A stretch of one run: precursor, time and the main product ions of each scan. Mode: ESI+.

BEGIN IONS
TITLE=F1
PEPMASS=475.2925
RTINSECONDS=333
124.9919 33
209.0553 34
251.0292 999
252.0334 131
307.0970 847
308.0984 160
363.1612 428
364.1670 140
419.2242 68
473.3427 89
END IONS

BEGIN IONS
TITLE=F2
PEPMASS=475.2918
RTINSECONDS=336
173.0532 66
245.1367 56
251.0315 885
252.0298 85
307.0954 999
308.1011 156
363.1591 536
364.1656 141
417.2859 64
473.3432 199
END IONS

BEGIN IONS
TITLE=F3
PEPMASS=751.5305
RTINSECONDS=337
146.9539 195
184.0500 330
495.2892 186
497.3034 115
498.3037 39
545.4529 80
567.4376 179
568.4393 69
691.4302 96
751.5383 999
END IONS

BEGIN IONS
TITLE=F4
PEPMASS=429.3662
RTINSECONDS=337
149.0650 203
163.0859 162
165.0653 999
166.0689 180
177.0658 252
191.0828 232
205.1005 204
219.1177 94
233.1326 135
429.3691 134
END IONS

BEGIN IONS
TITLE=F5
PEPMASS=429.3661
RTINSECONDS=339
137.0662 72
149.0679 117
163.0859 139
165.0653 999
166.0686 110
177.0670 194
191.0823 150
205.0994 143
219.1162 69
429.3664 70
END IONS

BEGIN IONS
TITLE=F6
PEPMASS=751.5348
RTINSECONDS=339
146.9534 151
184.0502 367
495.2896 188
496.2894 31
497.3029 110
545.4559 31
567.4370 140
568.4377 50
691.4343 61
751.5367 999
END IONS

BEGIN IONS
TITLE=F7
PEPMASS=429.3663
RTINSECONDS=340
135.0510 72
149.0686 127
163.0865 126
165.0657 999
166.0681 108
177.0661 143
191.0836 199
205.1017 154
219.1170 73
429.3672 97
END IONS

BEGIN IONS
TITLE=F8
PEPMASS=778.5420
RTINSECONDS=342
86.0615 50
146.9536 152
184.0494 999
593.4521 147
594.4598 52
595.4650 51
717.4452 96
718.4468 53
776.5175 85
778.5424 113
END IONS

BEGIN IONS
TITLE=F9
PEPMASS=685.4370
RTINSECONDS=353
179.0449 65
251.1046 48
683.4279 105
685.4407 999
END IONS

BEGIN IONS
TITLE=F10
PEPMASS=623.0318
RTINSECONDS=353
351.9526 136
393.9632 232
413.9709 175
415.9666 102
455.9808 186
475.9872 187
477.9836 402
540.0042 984
558.0146 298
623.0323 999
END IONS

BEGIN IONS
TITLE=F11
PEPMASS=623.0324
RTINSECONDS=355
393.9647 274
413.9747 105
415.9647 168
455.9835 135
475.9895 176
477.9855 340
540.0030 999
541.0066 195
558.0137 369
623.0333 825
END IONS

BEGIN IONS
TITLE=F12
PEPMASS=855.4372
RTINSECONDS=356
184.0484 69
345.1927 98
399.2410 178
400.2470 39
571.2083 47
625.2713 46
629.4180 999
630.4213 421
631.4231 85
855.4287 78
END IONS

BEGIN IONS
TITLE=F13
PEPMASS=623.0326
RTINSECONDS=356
393.9605 163
413.9694 115
415.9655 98
455.9829 167
475.9892 236
477.9847 402
540.0029 976
541.0081 121
558.0153 296
623.0305 999
END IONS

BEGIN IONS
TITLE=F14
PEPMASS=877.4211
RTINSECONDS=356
270.9691 41
347.1870 34
539.2240 72
575.1882 280
600.2497 65
629.2374 154
630.2334 48
631.2463 37
875.4443 34
877.4191 999
END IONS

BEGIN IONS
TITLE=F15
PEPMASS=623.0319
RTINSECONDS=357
331.9421 150
393.9621 224
413.9704 164
455.9820 148
475.9884 226
477.9826 431
540.0033 858
541.0074 163
558.0150 310
623.0332 999
END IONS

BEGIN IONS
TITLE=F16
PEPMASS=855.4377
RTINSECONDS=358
184.0497 73
345.1932 62
399.2431 160
400.2448 43
625.2626 51
629.4180 999
630.4224 437
631.4282 85
853.4702 36
855.4409 119
END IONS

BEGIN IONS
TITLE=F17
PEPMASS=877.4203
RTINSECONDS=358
184.0528 31
309.2014 25
311.1585 27
537.2563 28
575.1867 208
576.1935 92
577.1862 58
591.2574 26
629.2303 125
877.4207 999
END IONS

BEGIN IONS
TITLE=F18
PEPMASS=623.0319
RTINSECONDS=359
393.9630 197
413.9695 163
415.9655 139
455.9805 137
475.9886 239
477.9855 371
540.0031 925
541.0079 155
558.0167 357
623.0305 999
END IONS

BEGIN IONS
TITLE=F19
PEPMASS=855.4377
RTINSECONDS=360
184.0478 59
345.1944 72
346.1952 49
399.2425 163
625.2661 60
629.4185 999
630.4210 355
631.4285 99
853.4745 38
855.4350 64
END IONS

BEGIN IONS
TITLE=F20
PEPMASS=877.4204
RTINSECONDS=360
184.0458 36
197.0913 31
217.0833 79
347.1868 34
575.1838 277
576.1875 77
577.1884 29
629.2328 52
630.2286 58
877.4196 999
END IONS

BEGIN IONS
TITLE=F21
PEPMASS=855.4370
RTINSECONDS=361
184.0497 108
345.1914 98
399.2443 186
400.2487 66
625.2730 38
629.4161 999
630.4231 512
631.4221 99
632.4229 45
855.4387 70
END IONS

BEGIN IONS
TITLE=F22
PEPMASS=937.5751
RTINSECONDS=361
432.1835 134
492.2074 913
523.2275 142
599.2502 481
600.2590 167
627.2465 999
628.2475 314
629.2574 143
659.2701 960
660.2764 400
END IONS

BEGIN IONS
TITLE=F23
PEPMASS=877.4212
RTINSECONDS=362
166.0739 30
184.0514 35
213.0893 32
575.1865 276
576.1859 30
629.2418 76
875.4124 33
875.5260 32
877.4208 999
END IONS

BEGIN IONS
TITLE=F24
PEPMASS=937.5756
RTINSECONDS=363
432.1847 145
492.2069 765
493.2109 207
523.2311 195
599.2500 451
600.2509 185
627.2455 956
628.2467 413
659.2715 999
660.2755 524
END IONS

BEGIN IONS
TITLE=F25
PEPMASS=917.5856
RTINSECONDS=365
551.2634 999
552.2676 668
553.2704 153
607.2526 67
639.2813 437
640.2839 216
641.2869 80
830.5792 145
831.5870 42
917.5847 412
END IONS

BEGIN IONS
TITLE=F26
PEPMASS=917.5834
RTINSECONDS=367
551.2639 999
552.2690 639
553.2729 106
579.2573 70
607.2535 121
639.2816 487
640.2885 117
641.2666 66
830.5760 101
917.5844 385
END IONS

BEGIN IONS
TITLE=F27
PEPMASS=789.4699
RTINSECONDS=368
122.0663 90
124.0581 189
194.9802 999
195.9828 74
495.2632 71
551.3247 132
595.4697 103
608.3945 70
617.4504 119
789.4666 229
END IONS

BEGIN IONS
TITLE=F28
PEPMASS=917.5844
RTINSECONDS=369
551.2635 999
552.2662 459
553.2700 134
639.2775 438
640.2833 232
641.2556 117
641.2927 76
830.5712 133
831.5756 93
917.5825 497
END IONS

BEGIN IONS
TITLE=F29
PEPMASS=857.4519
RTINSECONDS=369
184.0501 123
325.1966 75
399.2435 219
625.2668 94
629.4148 412
630.4165 144
631.4336 999
632.4362 546
633.4376 97
857.4422 91
END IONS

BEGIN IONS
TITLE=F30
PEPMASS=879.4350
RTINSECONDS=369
165.0856 41
339.1567 33
347.1812 45
576.1950 57
577.1996 276
600.2575 35
629.2333 154
630.2437 56
877.4188 350
879.4341 999
END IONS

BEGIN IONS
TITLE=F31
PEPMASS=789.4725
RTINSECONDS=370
184.0498 114
194.9825 999
311.2444 117
495.2547 74
551.3238 96
595.4739 78
607.3868 107
608.3917 76
617.4532 166
789.4786 100
END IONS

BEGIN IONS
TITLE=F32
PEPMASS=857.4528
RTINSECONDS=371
184.0496 75
325.2034 76
399.2434 134
625.2601 54
629.4190 157
630.4263 79
631.4334 999
632.4378 367
633.4341 87
857.4547 76
END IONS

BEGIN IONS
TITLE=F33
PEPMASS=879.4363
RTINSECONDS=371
184.0549 31
575.1865 39
577.2060 226
578.2058 84
599.2463 42
629.2378 87
630.2351 67
877.4190 179
879.4377 999
END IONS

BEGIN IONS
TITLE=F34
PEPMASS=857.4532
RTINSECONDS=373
329.1945 48
347.2085 145
399.2412 125
625.2678 79
629.4236 154
630.4229 79
631.4335 999
632.4357 441
633.4373 123
857.4547 110
END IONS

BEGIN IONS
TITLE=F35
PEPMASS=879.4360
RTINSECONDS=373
575.1843 58
577.2054 354
578.2033 99
592.2548 51
593.2742 100
629.2354 179
630.2320 55
657.4496 42
877.4282 209
879.4341 999
END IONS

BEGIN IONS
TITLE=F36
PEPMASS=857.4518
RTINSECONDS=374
184.0507 74
329.1995 43
347.2053 47
399.2418 104
625.2633 45
629.4216 62
631.4324 999
632.4379 391
633.4346 84
857.4514 96
END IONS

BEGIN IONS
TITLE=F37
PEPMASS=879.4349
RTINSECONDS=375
533.2440 62
577.2090 161
578.2075 71
592.2557 43
593.2748 143
594.2694 54
629.2280 87
657.4537 44
877.4075 88
879.4357 999
END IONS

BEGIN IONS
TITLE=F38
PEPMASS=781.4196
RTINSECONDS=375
122.0637 120
148.9897 61
184.0502 999
229.1970 53
325.2210 156
345.1904 138
551.2436 93
555.3983 792
556.3992 225
557.4026 65
END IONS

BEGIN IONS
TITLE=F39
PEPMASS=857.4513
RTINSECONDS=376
184.0506 77
347.2089 72
399.2424 118
625.2620 69
629.4200 77
630.4243 52
631.4323 999
632.4378 392
633.4465 79
857.4540 161
END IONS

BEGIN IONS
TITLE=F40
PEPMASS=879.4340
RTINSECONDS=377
122.0663 35
270.9704 41
575.1859 34
577.2015 86
593.2808 57
629.2413 78
630.2393 33
631.2406 33
877.4185 91
879.4360 999
END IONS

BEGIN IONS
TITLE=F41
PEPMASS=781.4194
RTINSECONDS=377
122.0641 120
184.0498 979
185.0522 79
325.2202 205
345.1927 88
555.3997 999
556.4003 469
557.4069 126
778.5699 79
781.4217 154
END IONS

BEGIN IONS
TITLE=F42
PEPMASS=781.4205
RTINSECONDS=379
122.0657 86
184.0494 624
185.0555 87
325.2254 92
345.1903 95
555.3997 999
556.4011 291
557.4155 51
779.5531 75
781.4255 104
END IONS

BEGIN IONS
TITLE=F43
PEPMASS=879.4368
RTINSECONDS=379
123.0111 56
184.0468 72
399.2423 72
575.1796 64
577.2047 219
629.2378 147
657.4534 156
860.5530 48
877.4144 50
879.4328 999
END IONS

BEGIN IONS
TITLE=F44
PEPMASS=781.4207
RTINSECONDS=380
122.0667 89
124.0558 92
184.0485 659
185.0492 68
285.2282 81
325.2263 127
345.1909 88
555.3992 999
556.4033 342
781.4158 115
END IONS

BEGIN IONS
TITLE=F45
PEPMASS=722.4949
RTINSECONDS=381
495.2634 999
496.2660 220
549.4797 289
551.3251 852
552.3271 326
607.3915 512
608.3951 244
663.4567 358
664.4530 134
685.4390 228
END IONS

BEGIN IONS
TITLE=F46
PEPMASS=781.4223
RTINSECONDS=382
122.0648 174
184.0496 676
185.0528 99
325.2243 99
345.1975 96
551.2484 95
555.4022 999
556.3996 301
557.4099 118
781.4278 124
END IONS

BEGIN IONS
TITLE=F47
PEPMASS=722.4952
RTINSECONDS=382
439.1968 342
495.2638 999
496.2668 347
549.4854 315
551.3303 919
552.3348 328
607.3904 704
608.3976 393
663.4553 423
685.4360 296
END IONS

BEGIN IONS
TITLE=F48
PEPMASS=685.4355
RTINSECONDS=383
514.2483 52
547.4645 51
683.3604 57
683.4400 60
685.4405 999
END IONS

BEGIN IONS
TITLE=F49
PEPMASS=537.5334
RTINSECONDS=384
251.0320 32
281.2790 149
282.2646 999
283.2682 120
284.2681 40
299.2899 142
300.2962 34
307.0958 34
363.1621 49
364.1678 36
END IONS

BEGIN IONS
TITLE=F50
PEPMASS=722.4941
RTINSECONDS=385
495.2623 940
496.2674 345
549.4806 275
551.3260 999
552.3335 249
607.3932 815
608.3918 345
663.4539 449
664.4564 276
685.4379 290
END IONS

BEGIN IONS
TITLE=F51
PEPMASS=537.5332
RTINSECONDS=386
251.0298 23
281.2806 164
282.2642 999
283.2680 213
284.2680 26
299.2917 91
307.0956 23
363.1596 33
537.5410 24
END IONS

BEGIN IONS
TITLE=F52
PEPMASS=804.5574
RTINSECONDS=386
184.0496 999
185.0530 42
311.2465 21
555.2224 28
575.1912 49
581.4159 207
582.4254 36
804.5607 62
END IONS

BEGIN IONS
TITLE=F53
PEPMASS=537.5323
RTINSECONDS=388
281.2775 129
282.2648 999
283.2665 231
284.2744 36
299.2936 160
300.2957 58
307.1038 60
310.3008 42
351.1712 31
363.1594 72
END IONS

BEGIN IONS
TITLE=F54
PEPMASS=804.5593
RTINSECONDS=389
184.0500 999
185.0556 67
345.1865 21
555.2171 35
575.1895 44
581.4122 121
582.4150 42
804.5651 52
END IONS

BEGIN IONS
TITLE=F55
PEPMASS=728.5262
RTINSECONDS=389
86.0591 23
124.9712 21
184.0497 999
185.0523 115
186.0534 22
685.4412 149
686.4419 96
687.4396 33
728.5280 34
END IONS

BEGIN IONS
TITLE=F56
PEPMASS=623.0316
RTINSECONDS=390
331.9421 211
393.9587 238
413.9649 169
415.9700 177
455.9805 279
475.9888 303
477.9838 491
540.0035 972
558.0123 279
623.0335 999
END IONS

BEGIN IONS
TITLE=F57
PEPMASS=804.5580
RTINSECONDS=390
124.9695 48
184.0499 999
185.0517 84
555.2169 38
581.4160 162
582.4217 37
804.5632 70
END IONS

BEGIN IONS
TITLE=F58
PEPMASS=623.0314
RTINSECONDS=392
393.9637 176
413.9677 176
415.9725 128
455.9811 111
475.9872 209
477.9857 351
540.0035 999
558.0140 318
559.0181 97
623.0336 848
END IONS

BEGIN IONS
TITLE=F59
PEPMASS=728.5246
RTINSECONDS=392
124.9670 27
184.0502 999
185.0536 30
685.4347 257
686.4417 141
728.5350 27
END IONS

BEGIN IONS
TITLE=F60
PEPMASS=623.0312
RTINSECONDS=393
331.9432 124
393.9595 180
413.9735 132
415.9633 128
455.9824 230
475.9886 261
477.9841 450
540.0035 999
558.0130 385
623.0317 995
END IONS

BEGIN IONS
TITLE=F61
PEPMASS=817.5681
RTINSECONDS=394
194.9810 23
309.1021 21
374.9792 21
495.2595 24
538.2574 295
539.2636 813
540.2691 288
541.2728 53
575.2023 21
817.5702 999
END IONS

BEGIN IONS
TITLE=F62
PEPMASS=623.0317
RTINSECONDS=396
393.9654 204
413.9674 143
415.9668 142
455.9822 225
475.9884 185
477.9853 339
540.0057 907
541.0080 163
558.0173 328
623.0325 999
END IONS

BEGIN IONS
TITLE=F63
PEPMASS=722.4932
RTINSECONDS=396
439.1958 174
495.2620 884
496.2664 289
551.3267 999
552.3306 363
607.3909 806
608.3971 314
663.4549 455
664.4598 190
685.4368 389
END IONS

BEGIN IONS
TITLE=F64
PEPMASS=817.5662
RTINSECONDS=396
153.1120 74
285.2302 71
374.9766 60
537.2516 41
538.2543 298
539.2643 931
540.2647 315
541.2818 73
779.4038 40
817.5681 999
END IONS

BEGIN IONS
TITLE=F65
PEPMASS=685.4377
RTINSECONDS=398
685.4373 999
END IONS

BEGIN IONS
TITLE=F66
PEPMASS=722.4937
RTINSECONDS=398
439.1982 203
495.2623 999
496.2657 300
551.3272 979
552.3304 347
607.3907 829
608.3948 337
663.4558 428
664.4587 183
685.4383 489
END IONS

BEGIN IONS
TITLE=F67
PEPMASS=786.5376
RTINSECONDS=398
122.0645 786
123.0681 215
124.0561 999
495.2639 510
551.3244 626
552.3290 248
607.3887 553
608.3971 198
663.4562 492
664.4651 173
END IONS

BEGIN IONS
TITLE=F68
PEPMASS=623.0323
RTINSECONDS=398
291.9276 101
331.9446 167
393.9667 138
455.9830 240
475.9865 287
477.9807 299
540.0020 999
541.0059 110
558.0129 326
623.0317 976
END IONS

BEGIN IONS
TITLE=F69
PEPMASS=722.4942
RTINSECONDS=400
439.1989 207
495.2624 999
496.2632 287
551.3265 897
552.3297 305
607.3903 846
608.3922 236
663.4529 398
664.4587 249
685.4398 713
END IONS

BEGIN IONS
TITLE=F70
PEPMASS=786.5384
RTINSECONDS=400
122.0647 920
124.0559 999
194.9807 598
495.2613 436
551.3250 558
552.3362 204
557.4158 410
558.4180 296
607.3903 448
663.4528 275
END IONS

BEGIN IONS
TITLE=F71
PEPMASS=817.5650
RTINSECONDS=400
74.0224 51
285.2277 84
465.2209 283
466.2297 290
494.2718 52
537.2493 237
538.2546 683
539.2609 790
540.2611 139
817.5667 999
END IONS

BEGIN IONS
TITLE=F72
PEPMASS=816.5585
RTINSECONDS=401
285.2251 105
451.2039 100
465.2250 252
466.2307 212
494.2620 153
537.2422 356
538.2547 874
539.2626 520
540.2702 95
816.5580 999
END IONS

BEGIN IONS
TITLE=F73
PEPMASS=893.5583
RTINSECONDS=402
538.2383 22
539.2383 999
540.2404 383
541.2480 88
583.2258 37
584.2267 21
614.2526 22
615.2563 253
616.2556 42
893.5605 168
END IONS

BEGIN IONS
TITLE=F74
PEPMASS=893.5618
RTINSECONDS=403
538.2383 31
539.2379 999
540.2441 378
541.2534 56
583.2239 43
585.2338 26
615.2551 190
616.2560 69
617.2632 25
893.5520 188
END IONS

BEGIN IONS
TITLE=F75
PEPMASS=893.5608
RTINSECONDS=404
374.9798 40
539.2386 999
540.2433 415
541.2430 55
583.2311 25
614.2490 28
615.2566 168
616.2606 53
617.2487 22
893.5530 111
END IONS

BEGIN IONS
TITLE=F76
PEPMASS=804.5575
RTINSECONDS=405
86.0587 23
124.9680 44
184.0490 999
185.0522 75
555.2221 35
577.1910 21
581.4163 21
583.4252 127
802.5846 21
804.5651 61
END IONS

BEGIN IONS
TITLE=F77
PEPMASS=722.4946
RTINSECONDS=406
495.2614 999
496.2622 280
549.4824 299
551.3244 918
552.3292 447
607.3920 826
608.3903 297
663.4550 337
664.4594 153
685.4368 579
END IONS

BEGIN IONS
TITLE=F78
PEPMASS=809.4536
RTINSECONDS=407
184.0502 290
230.9754 95
345.1922 234
581.4183 100
583.4347 999
584.4399 500
585.4356 114
806.4259 187
807.4333 92
809.4516 277
END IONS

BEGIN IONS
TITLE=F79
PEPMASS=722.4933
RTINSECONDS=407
439.1967 171
495.2624 986
496.2668 202
551.3246 999
552.3304 455
607.3901 591
608.3932 259
663.4508 371
664.4542 192
685.4397 371
END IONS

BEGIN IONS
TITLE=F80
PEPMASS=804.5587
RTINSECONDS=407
124.9687 26
184.0497 999
185.0536 46
577.2049 27
581.4199 34
583.4311 140
801.4514 25
END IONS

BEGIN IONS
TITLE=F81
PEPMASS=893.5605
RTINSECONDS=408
230.1235 114
365.1008 66
539.2393 999
540.2491 213
585.2712 55
611.2458 95
612.2546 78
614.2600 63
615.2598 153
893.5630 182
END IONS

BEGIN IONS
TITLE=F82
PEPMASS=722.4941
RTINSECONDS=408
439.2000 178
495.2616 999
496.2659 347
551.3273 733
552.3307 330
607.3925 588
608.3925 279
663.4561 239
664.4604 135
685.4396 322
END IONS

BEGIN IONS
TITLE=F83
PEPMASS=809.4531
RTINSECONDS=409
184.0498 323
185.0500 56
579.2733 45
581.4160 88
583.4315 999
584.4350 338
585.4411 68
806.4305 95
807.4241 49
809.4580 223
END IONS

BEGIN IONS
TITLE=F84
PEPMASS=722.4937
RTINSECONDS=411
495.2621 999
496.2665 297
549.4841 178
551.3281 863
552.3284 354
607.3912 718
608.3945 271
663.4560 404
664.4572 210
685.4365 286
END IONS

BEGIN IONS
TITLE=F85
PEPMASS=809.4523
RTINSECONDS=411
184.0490 275
325.2250 64
351.2416 51
353.2558 61
583.4307 999
584.4374 346
805.4225 55
806.4363 98
807.4283 86
809.4512 156
END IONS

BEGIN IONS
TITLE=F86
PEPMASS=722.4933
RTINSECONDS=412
439.1976 183
495.2616 974
496.2691 297
551.3269 999
552.3303 397
607.3918 726
608.3943 262
663.4563 468
664.4599 176
685.4359 314
END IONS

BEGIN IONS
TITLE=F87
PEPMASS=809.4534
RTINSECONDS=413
184.0491 173
345.1942 103
353.2586 120
579.2734 69
583.4313 999
584.4368 521
585.4366 117
806.4421 75
807.4301 68
809.4525 232
END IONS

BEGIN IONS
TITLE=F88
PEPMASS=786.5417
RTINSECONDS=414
122.0652 779
124.0560 999
194.9802 545
495.2637 378
551.3276 403
552.3292 262
557.4161 510
558.4136 230
607.3919 536
663.4543 385
END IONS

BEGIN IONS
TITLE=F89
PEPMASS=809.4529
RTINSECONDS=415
184.0494 255
345.1887 81
353.2578 148
581.4067 62
583.4301 999
584.4338 450
585.4424 75
806.4168 126
807.4344 153
809.4438 243
END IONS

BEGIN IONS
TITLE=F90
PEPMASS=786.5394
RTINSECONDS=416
122.0652 999
124.0560 676
194.9807 719
495.2643 457
551.3250 456
552.3251 306
557.4157 287
559.4302 278
607.3934 250
663.4561 266
END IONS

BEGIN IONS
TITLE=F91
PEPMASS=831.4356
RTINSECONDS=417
166.0744 154
184.0515 236
399.2408 165
547.4694 74
575.1948 97
576.1925 65
583.2512 82
609.4536 543
610.4464 80
831.4337 999
END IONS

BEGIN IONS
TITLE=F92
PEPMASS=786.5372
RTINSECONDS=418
122.0645 536
124.0563 598
194.9803 999
495.2581 412
551.3243 327
557.4183 316
558.4157 211
559.4367 334
607.3927 358
663.4485 248
END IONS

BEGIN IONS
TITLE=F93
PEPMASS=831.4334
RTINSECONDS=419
166.0710 185
173.0521 122
184.0499 146
285.2273 90
325.2003 87
575.2034 95
583.2559 118
609.4477 459
610.4510 96
831.4370 999
END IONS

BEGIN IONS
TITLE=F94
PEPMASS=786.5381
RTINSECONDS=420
122.0648 999
124.0545 498
194.9795 642
495.2677 403
551.3245 548
557.4139 266
559.4293 489
607.3898 479
608.3908 281
663.4547 292
END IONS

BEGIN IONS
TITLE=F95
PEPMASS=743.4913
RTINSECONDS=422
194.9807 999
495.2565 163
496.2642 123
549.4844 224
551.3233 156
552.3235 133
607.3877 287
608.4033 159
663.4596 138
664.4645 132
END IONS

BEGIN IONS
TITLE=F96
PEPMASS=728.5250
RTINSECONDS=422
86.0584 38
124.9680 35
184.0504 999
185.0542 52
552.3297 37
553.3347 36
609.3995 38
685.4370 629
686.4410 319
687.4391 131
END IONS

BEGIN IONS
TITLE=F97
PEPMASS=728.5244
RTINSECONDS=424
86.0594 26
124.9693 37
184.0492 999
185.0552 67
666.4565 40
685.4365 696
686.4414 416
687.4393 107
703.4423 24
726.4899 25
END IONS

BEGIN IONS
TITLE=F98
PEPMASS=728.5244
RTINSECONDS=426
124.9628 23
184.0494 999
185.0521 72
551.3209 21
553.3400 22
685.4337 605
686.4397 363
687.4432 92
726.4588 21
728.5250 75
END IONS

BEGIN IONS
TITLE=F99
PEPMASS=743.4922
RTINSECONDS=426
194.9798 999
237.2013 157
439.2042 80
495.2606 179
496.2604 138
549.4836 124
551.3240 180
552.3312 85
607.3906 169
663.4561 125
END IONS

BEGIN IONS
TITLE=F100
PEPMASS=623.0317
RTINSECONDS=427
351.9487 152
393.9634 251
413.9692 150
455.9808 149
475.9856 277
477.9842 463
540.0045 962
541.0092 155
558.0134 348
623.0318 999
END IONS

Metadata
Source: Pseudo-nitzschia multistriata
Instrument: impact HD
Preparation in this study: Cells dried and extracted with methanol; supernatants extracted by C18 solid phase extraction and eluted with methanol. UPLC Kinetex C18 column, Bruker Maxis Impact Q-TOF, ESI positive mode.
Sample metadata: material: cells (endometabolome)
Title: Pseudo-nitzschia multistriata
Keywords: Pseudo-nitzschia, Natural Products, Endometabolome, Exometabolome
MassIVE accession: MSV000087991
